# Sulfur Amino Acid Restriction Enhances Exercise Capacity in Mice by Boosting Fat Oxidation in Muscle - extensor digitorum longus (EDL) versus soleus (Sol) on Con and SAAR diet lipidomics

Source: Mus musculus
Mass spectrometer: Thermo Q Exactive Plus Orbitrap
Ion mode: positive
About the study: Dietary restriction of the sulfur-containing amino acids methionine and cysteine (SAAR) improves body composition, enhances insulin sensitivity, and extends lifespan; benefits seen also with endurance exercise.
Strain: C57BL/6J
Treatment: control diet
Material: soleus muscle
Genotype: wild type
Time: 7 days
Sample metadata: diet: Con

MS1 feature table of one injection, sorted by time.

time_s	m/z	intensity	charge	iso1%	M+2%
973	916.723	4.0e5	-	-	-
973	828.587	3.0e5	-	-	-
973	758.606	2.9e5	1	62	-
973	742.619	2.8e5	1	56	-
973	911.737	2.8e5	-	-	-
973	866.708	2.7e5	1	73	-
973	846.729	2.6e5	-	-	-
973	553.498	2.5e5	-	-	-
975	770.749	2.2e6	1	58	15
975	594.581	1.5e6	1	45	-
975	742.718	1.4e6	1	50	15
975	569.514	1.0e6	1	35	-
975	520.472	9.1e5	1	34	-
975	576.571	6.7e5	1	47	-
975	698.255	6.2e5	1	67	35
975	714.686	5.4e5	1	53	-
975	800.616	4.3e5	1	74	-
975	360.323	2.6e5	-	-	-
975	691.610	2.6e5	-	-	-
976	655.483	2.4e6	1	47	12
976	591.495	2.3e6	1	35	-
976	668.618	8.3e5	-	-	-
976	788.639	8.2e5	1	49	-
976	750.622	4.5e5	1	53	-
976	614.572	4.2e5	-	-	-
976	786.682	3.7e5	-	-	-
976	638.535	3.0e5	-	-	-
976	597.428	3.0e5	-	-	-
976	916.678	2.6e5	-	-	-
978	600.519	1.4e6	-	-	-
978	756.634	1.1e6	1	50	15
978	936.750	1.0e6	-	-	-
978	742.588	7.7e5	1	51	26
978	691.485	4.0e5	-	-	-
978	756.604	3.2e5	-	-	-
978	814.535	2.7e5	1	53	-
979	593.467	1.6e6	1	41	-
979	776.653	7.8e5	1	49	21
979	507.513	7.5e5	1	41	-
979	868.678	6.5e5	1	55	-
979	386.341	6.1e5	-	-	-
979	524.540	4.7e5	1	37	-
979	965.864	4.6e5	1	78	-
979	808.617	4.3e5	1	50	-
979	830.663	4.1e5	1	46	-
979	984.749	3.5e5	1	69	-
979	680.572	3.2e5	-	-	-
980	669.333	1.9e6	-	-	-
980	738.624	1.3e6	1	48	-
980	892.723	1.0e6	1	57	-
980	942.738	4.7e5	1	60	-
980	830.707	4.6e5	-	-	-
980	598.939	3.5e5	-	-	-
980	932.718	3.5e5	1	65	-
980	508.415	3.4e5	-	-	-
980	780.670	2.7e5	-	-	-
980	941.704	2.7e5	-	-	-
982	486.394	1.7e6	1	31	-
982	798.681	1.6e6	1	55	-
982	640.587	1.1e6	1	31	-
982	735.437	6.0e5	1	36	-
982	820.663	5.9e5	1	48	-
982	804.704	5.9e5	-	-	-
982	490.388	4.9e5	-	-	-
982	947.773	4.9e5	-	-	-
982	848.615	3.8e5	1	47	-
982	491.409	3.1e5	-	-	-
982	547.472	3.0e5	-	-	-
982	698.593	2.6e5	-	-	-
983	595.529	2.3e6	1	34	-
983	676.550	2.1e6	1	47	11
983	694.634	1.5e6	1	42	-
983	682.635	4.2e5	-	-	-
983	535.883	4.0e5	-	-	-
983	913.752	2.9e5	-	-	-
983	814.689	2.5e5	-	-	-
985	832.239	2.5e6	1	75	56
985	802.668	8.5e5	1	45	-
985	822.681	5.4e5	1	59	-
985	555.889	3.1e5	-	-	-
985	682.597	2.9e5	-	-	-
985	650.571	2.9e5	-	-	-
985	824.615	2.6e5	-	-	-
986	538.555	4.6e5	-	-	-
986	732.589	4.4e5	1	41	-
986	631.490	4.4e5	1	35	75
986	696.613	4.1e5	-	-	-
986	654.566	3.7e5	1	40	-
986	637.623	3.5e5	-	-	-
986	602.587	3.0e5	-	-	-
987	620.597	8.2e5	1	52	-
987	521.529	7.7e5	1	34	-
987	782.649	5.2e5	1	51	-
987	790.703	4.0e5	-	-	-
987	529.353	3.8e5	-	-	-
989	596.597	1.1e6	1	52	-
989	564.498	7.6e5	1	36	-
989	642.545	6.0e5	1	33	-
989	776.638	4.1e5	1	53	-
989	664.550	3.4e5	-	-	-
